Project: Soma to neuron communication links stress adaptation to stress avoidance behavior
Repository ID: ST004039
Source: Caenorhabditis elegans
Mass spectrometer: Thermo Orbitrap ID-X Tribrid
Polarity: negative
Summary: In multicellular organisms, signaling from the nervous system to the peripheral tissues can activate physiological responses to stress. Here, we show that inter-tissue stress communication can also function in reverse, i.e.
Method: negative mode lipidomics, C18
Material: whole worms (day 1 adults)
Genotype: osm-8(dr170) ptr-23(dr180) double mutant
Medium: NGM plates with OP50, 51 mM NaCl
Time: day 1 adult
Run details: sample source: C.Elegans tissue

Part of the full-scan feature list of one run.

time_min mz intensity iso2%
4.93 571.3848 1.1e5 -
4.93 332.1431 8.7e4 -
4.93 301.0927 7.9e4 -
4.93 353.1602 6.7e4 -
4.93 455.2648 6.3e4 -
4.93 274.1012 6.0e4 -
4.95 490.3461 1.2e5 -
4.95 846.5490 1.1e5 -
4.95 830.5176 8.8e4 -
4.95 366.2258 6.4e4 -
4.95 357.2643 5.3e4 -
4.98 920.5643 2.7e5 -
4.98 445.2544 2.4e5 -
4.98 489.3430 2.2e5 -
4.98 288.2922 1.7e5 -
4.98 510.2288 1.3e5 -
4.98 309.1707 9.7e4 -
4.98 399.3111 9.1e4 -
4.98 762.4915 6.5e4 -
4.98 439.3060 6.0e4 -
4.98 427.3426 5.1e4 -
5.00 832.5336 8.8e4 -
5.00 412.3065 8.8e4 -
5.00 493.4259 8.2e4 -
5.00 409.3682 6.6e4 -
5.00 483.3326 6.4e4 -
5.00 441.3218 5.4e4 -
5.00 509.1700 5.3e4 -
5.03 478.3300 2.8e5 -
5.03 754.4666 5.8e4 -
5.03 875.5831 5.6e4 -
5.03 799.4951 4.9e4 -
5.05 788.5075 1.0e5 -
5.05 859.5526 7.6e4 -
5.05 874.5781 5.5e4 -
5.05 888.5224 4.5e4 -
5.08 461.3482 8.7e4 -
5.08 341.3058 7.6e4 -
5.08 892.5333 6.8e4 -
5.10 437.3996 7.1e4 -
5.13 480.3457 1.9e5 -
5.13 381.2067 8.8e4 -
5.13 453.3583 4.7e4 -
5.15 882.5491 3.5e5 -
5.15 872.5648 2.0e5 -
5.15 866.5548 7.7e4 -
5.15 930.5702 6.3e4 -
5.18 834.5495 1.1e5 -
5.18 314.0099 4.4e4 -
5.20 697.3593 1.5e5 -
5.20 772.5127 9.3e4 -
5.20 942.5696 9.3e4 -
5.20 415.2698 4.8e4 -
5.20 932.5858 4.6e4 -
5.20 591.3022 4.4e4 -
5.23 918.5482 1.6e5 -
5.23 519.2448 9.6e4 -
5.23 510.3795 9.2e4 -
5.23 926.5748 7.3e4 -
5.23 902.5539 7.1e4 -
5.23 325.2746 6.6e4 -
5.23 299.0060 4.9e4 -
5.26 756.4819 5.2e4 -
5.26 416.2369 4.4e4 -
5.31 297.2797 2.7e5 -
5.31 922.5791 7.4e4 -
5.31 367.0887 6.3e4 -
5.31 290.1325 5.5e4 -
5.31 527.3587 4.5e4 -
5.31 843.5203 4.4e4 -
5.33 417.3365 2.5e5 -
5.33 776.5075 6.5e4 -
5.33 924.5592 6.4e4 -
5.33 367.2486 6.2e4 -
5.33 816.5389 5.8e4 -
5.33 441.2491 5.6e4 -
5.33 446.2098 5.4e4 -
5.33 353.3058 5.4e4 -
5.33 267.1601 4.9e4 -
5.33 357.1186 4.8e4 -
5.33 830.5179 4.6e4 -
5.33 485.3116 4.6e4 -
5.36 613.5410 3.5e5 -
5.36 770.4971 1.2e5 -
5.36 856.5337 9.6e4 -
5.36 487.2181 8.8e4 -
5.36 361.2957 7.4e4 -
5.36 397.2228 7.0e4 -
5.36 316.1482 6.9e4 -
5.36 345.1187 6.4e4 -
5.36 895.5525 6.4e4 -
5.36 257.0666 5.6e4 -
5.36 258.1427 5.4e4 -
5.36 519.3172 5.3e4 -
5.36 561.3279 5.3e4 -
5.36 429.2854 5.2e4 -
5.36 395.3164 5.1e4 -
5.36 483.3688 5.0e4 -
5.36 577.2864 5.0e4 -
5.36 295.1187 4.8e4 -
5.36 515.3224 4.7e4 -
5.36 477.1971 4.7e4 -
5.36 284.1220 4.5e4 -
5.38 641.5722 3.5e5 -
5.38 479.3374 3.4e5 -
5.38 255.0873 2.2e5 -
5.38 858.5487 1.5e5 -
5.38 814.5232 9.0e4 -
5.38 383.1708 7.3e4 -
5.38 305.1242 7.3e4 -
5.38 297.2070 6.8e4 -
5.38 780.4810 6.6e4 -
5.38 305.2484 6.3e4 -
5.38 515.3585 5.8e4 -
5.38 383.2072 5.4e4 -
5.38 447.1869 5.4e4 -
5.38 455.3376 5.3e4 -
5.38 281.1758 4.4e4 -
5.41 884.5645 1.6e5 -
5.41 551.4678 8.0e4 -
5.41 415.1605 5.1e4 -
5.41 435.2596 5.1e4 -
5.41 311.1135 5.0e4 -
5.41 570.1929 4.6e4 -
5.41 559.2758 4.4e4 -
5.43 870.5490 1.5e5 -
5.43 507.2448 9.5e4 -
5.43 744.4815 7.4e4 -
5.46 509.1701 1.8e5 -
5.46 897.5116 7.9e4 -
5.46 854.5542 6.3e4 -
5.48 878.5542 1.6e5 -
5.48 760.5132 5.4e4 -
5.51 856.5120 2.4e5 -
5.51 351.2514 1.8e5 -
5.51 880.5700 1.3e5 -
5.51 881.5734 1.2e5 -
5.51 978.5676 5.8e4 -
5.51 529.2651 5.7e4 -
5.51 358.1949 5.6e4 -
5.51 589.3228 4.7e4 -
5.51 404.2004 4.6e4 -
5.53 413.3270 3.6e5 -
5.53 844.5123 6.2e4 -
5.53 415.2698 4.6e4 -
5.56 425.3058 1.8e5 -
5.56 283.2535 8.3e4 -
5.59 860.5647 4.0e5 -
5.59 377.2670 9.2e4 -
5.59 305.0230 4.9e4 -
5.59 435.1871 4.4e4 -
5.61 910.5442 1.7e5 -
5.61 844.5699 6.8e4 -
5.61 912.5594 4.9e4 -
5.61 283.2777 4.3e4 -
5.64 856.5340 1.8e5 -
5.64 313.0784 1.5e5 -
5.66 748.5185 2.0e5 -
5.66 577.2329 1.9e5 -
5.66 369.3008 1.8e5 -
5.66 768.4817 1.6e5 -
5.66 894.5490 1.4e5 -
5.66 510.1710 8.2e4 -
5.66 759.5005 6.3e4 -
5.66 920.5647 6.1e4 -
5.66 732.4819 5.0e4 -
5.69 283.2544 1.1e5 -
5.69 848.5279 7.1e4 -
5.71 395.3528 9.3e4 -
5.71 390.3124 5.6e4 -
5.71 559.3123 5.1e4 -
5.71 752.4853 4.6e4 -
5.71 567.5357 4.4e4 -
5.71 591.3386 4.3e4 -
5.74 794.4973 3.2e5 -
5.74 842.5547 8.8e4 -
5.74 497.3482 5.9e4 -
5.76 522.3564 4.1e5 -
5.76 778.5022 8.1e4 -
5.76 840.5389 7.0e4 -
5.76 370.3042 5.2e4 -
5.76 517.2287 4.5e4 -
5.76 397.2592 4.5e4 -
5.79 898.5805 2.5e5 -
5.79 776.4865 1.0e5 -
5.79 397.3684 9.5e4 -
5.79 802.5230 5.0e4 -
5.79 295.1549 4.6e4 -
5.79 452.1770 4.3e4 -
5.81 295.2733 2.1e5 -
5.81 459.2701 1.9e5 -
5.81 758.4974 1.7e5 -
5.81 475.3456 1.6e5 -
5.81 258.1063 8.5e4 -
5.81 274.1012 6.1e4 -
5.81 523.2757 6.1e4 -
5.81 467.3739 6.0e4 -
5.81 376.1691 5.7e4 -
5.81 375.2385 5.6e4 -
5.81 420.2317 5.0e4 -
5.81 469.3168 4.5e4 -
5.84 591.5356 3.2e5 -
5.84 579.5358 1.7e5 -
5.84 303.1447 1.7e5 -
5.84 524.2443 7.2e4 -
5.84 479.2495 6.0e4 -
5.84 299.2590 5.2e4 -
5.84 485.2754 5.1e4 -
5.84 429.2855 5.0e4 -
5.84 289.9981 4.9e4 -
5.84 882.5254 4.8e4 -
5.84 392.2005 4.7e4 -
5.84 469.3533 4.5e4 -
5.87 797.4391 3.7e5 -
5.87 569.1914 1.0e5 -
5.87 848.5646 7.7e4 -
5.87 810.4921 5.8e4 -
5.87 928.5544 5.1e4 -
5.89 541.4470 1.2e5 -
5.92 862.5795 1.0e5 -
5.92 856.5695 5.2e4 -
5.97 748.5185 3.8e5 -
5.97 874.5804 3.7e5 -
5.97 904.5694 5.3e4 -
5.99 770.4971 1.0e5 -
5.99 920.5649 9.3e4 -
5.99 858.5835 7.5e4 -
5.99 404.2004 5.1e4 -
6.02 886.5803 1.3e5 -
6.02 924.5597 1.2e5 -
6.02 403.1605 7.7e4 -
6.02 637.1992 5.0e4 -
6.04 479.2237 4.0e5 46
6.04 506.2430 3.2e5 -
6.04 727.5183 2.6e5 -
6.04 359.1522 2.1e5 -
6.04 565.2847 1.5e5 -
6.04 533.2605 1.2e5 -
6.04 557.2403 1.1e5 -
6.04 589.3055 9.9e4 -
6.04 603.3210 7.6e4 -
6.04 861.5031 6.1e4 -
6.04 499.2546 5.8e4 -
6.04 760.5125 5.6e4 -
6.04 315.2176 5.6e4 -
6.04 519.2632 4.9e4 -
6.04 416.2369 4.8e4 -
6.04 593.2815 4.5e4 -
6.07 887.5010 3.3e5 33
6.07 427.2148 2.0e5 -
6.07 940.5306 2.0e5 20
6.07 495.4415 8.9e4 -
6.07 503.2684 8.6e4 -
6.07 489.2523 7.4e4 -
6.07 539.4680 6.6e4 -
6.07 843.5581 5.4e4 -
6.07 471.2961 4.7e4 -
6.09 591.3019 6.4e4 -
6.09 447.2403 6.4e4 -
6.09 535.2394 4.7e4 -
6.09 519.3172 4.6e4 -
6.12 465.4310 2.0e5 -
6.12 782.4972 1.8e5 20
6.12 812.5074 5.5e4 -
6.12 314.0099 5.2e4 -
6.12 818.5548 5.1e4 -
6.12 339.2537 4.7e4 -
6.14 882.5493 2.1e5 -
6.14 862.5433 9.3e4 -
6.14 254.2204 4.6e4 -
6.17 896.5644 1.2e5 -
6.17 856.5698 9.9e4 -
6.20 427.3425 2.8e5 -
6.20 808.5125 2.7e5 -
6.20 746.4973 2.2e5 -
6.20 454.3534 2.1e5 -
6.20 503.2133 8.1e4 -
6.20 390.1848 5.2e4 -
6.22 283.2481 3.4e5 -
6.22 880.5700 1.2e5 -
6.22 373.2227 1.1e5 -
6.22 333.1190 5.6e4 -
6.22 393.1762 4.5e4 -
6.25 459.2235 1.8e5 -
6.25 381.2409 1.3e5 -
6.25 395.1918 1.1e5 -
6.25 315.1085 1.1e5 -
6.25 397.1866 1.0e5 -
6.25 318.1639 1.0e5 -
6.25 531.2807 9.5e4 -
6.25 790.5232 8.9e4 -
6.25 437.2390 8.6e4 -
6.25 509.2602 8.4e4 -
6.25 457.2077 8.4e4 -
6.25 434.2111 8.3e4 -
6.25 481.2290 8.2e4 -
6.25 507.2807 7.3e4 -
6.25 579.3023 7.1e4 -
6.25 573.3277 7.0e4 -
6.25 848.5343 6.4e4 -
6.25 529.3016 5.9e4 -
6.25 469.2289 5.6e4 -
6.25 559.3485 5.6e4 -
6.25 392.2004 5.2e4 -
6.27 301.1291 2.7e5 -
6.27 512.2444 2.5e5 -
6.27 625.5774 2.4e5 -
6.27 463.3456 2.3e5 -
6.27 671.5204 2.2e5 -
6.27 580.3391 2.1e5 -
6.27 313.1655 2.1e5 -
6.27 461.1441 2.1e5 -
6.27 445.2077 2.0e5 -
6.27 458.1447 1.7e5 -
6.27 460.2241 1.6e5 -
6.27 305.1604 1.6e5 -
6.27 383.1893 1.6e5 -
6.27 261.1341 1.5e5 -
6.27 401.1814 1.5e5 -
6.27 419.1919 1.5e5 -
6.27 471.2233 1.4e5 -
6.27 379.2518 1.3e5 -
6.27 441.2528 1.2e5 -
6.27 464.3491 1.2e5 -
6.27 359.1345 1.1e5 -
6.27 417.1763 1.1e5 -
6.27 313.2017 1.1e5 -
6.27 368.2417 9.9e4 -
6.27 419.2647 9.9e4 -
6.27 683.4755 9.7e4 -
6.27 451.2183 8.9e4 -
6.27 399.1657 8.9e4 -
6.27 441.2852 8.4e4 -
6.27 798.5274 8.4e4 -
6.27 483.3324 7.4e4 -
6.27 432.2314 6.9e4 -
6.27 452.1769 5.7e4 -
6.27 420.2317 5.2e4 -
6.27 408.1954 4.7e4 -
6.30 315.1810 2.0e5 -
6.30 866.5543 1.0e5 -
6.30 764.4863 9.7e4 -
6.30 575.3433 7.7e4 -
6.30 371.1343 7.4e4 -
6.30 334.1588 7.3e4 -
6.30 555.3902 6.1e4 -
6.30 459.1869 6.1e4 -
6.30 339.2174 6.0e4 -
6.30 551.2709 5.5e4 -
6.30 436.1821 5.4e4 -
6.32 910.5801 3.8e5 -
6.32 876.5958 1.1e5 -
6.32 466.4344 9.1e4 -
6.35 846.5280 3.7e5 -
6.35 729.4493 1.4e5 -
6.37 411.3476 2.0e5 -
6.37 762.5338 1.8e5 -
6.37 337.2361 4.9e4 -
6.40 796.5126 2.8e5 -
6.40 369.3370 2.5e5 -
6.42 799.4547 1.1e5 -
6.42 900.5961 6.7e4 -
6.42 887.5838 5.4e4 -
6.45 916.5307 8.6e4 -
6.48 756.4634 2.2e5 -
6.48 698.5361 7.9e4 -
6.48 754.5018 6.3e4 -
6.50 536.3718 3.0e5 -
6.50 321.1918 4.5e4 -
6.53 325.3110 1.9e5 -
6.53 411.3840 1.5e5 -
6.53 888.5219 6.8e4 -
6.53 785.5168 5.6e4 -
6.53 603.3021 5.0e4 -
6.55 459.2595 1.6e5 -
6.55 300.1531 5.9e4 -
6.55 469.3167 4.4e4 -
6.55 469.2439 4.4e4 -
6.55 439.3062 4.3e4 -
6.58 755.4649 2.7e5 -
6.58 896.5648 1.8e5 -
6.58 872.5431 1.7e5 -
6.58 535.3122 8.3e4 -
6.58 884.4990 7.4e4 -
6.58 273.9785 5.6e4 -
6.58 448.2267 5.2e4 -
6.58 367.1759 5.1e4 -
6.58 589.3229 4.8e4 -
6.58 409.3320 4.8e4 -
6.58 485.3117 4.6e4 -
6.58 569.4420 4.3e4 -
6.60 870.5279 2.8e5 -
6.60 587.4891 1.8e5 -
6.60 311.2954 1.6e5 -
6.60 810.4891 7.5e4 -
6.60 411.3113 7.0e4 -
6.60 359.2435 6.8e4 -
6.60 325.2747 6.2e4 -
6.60 455.3738 5.6e4 -
6.60 439.2697 5.1e4 -
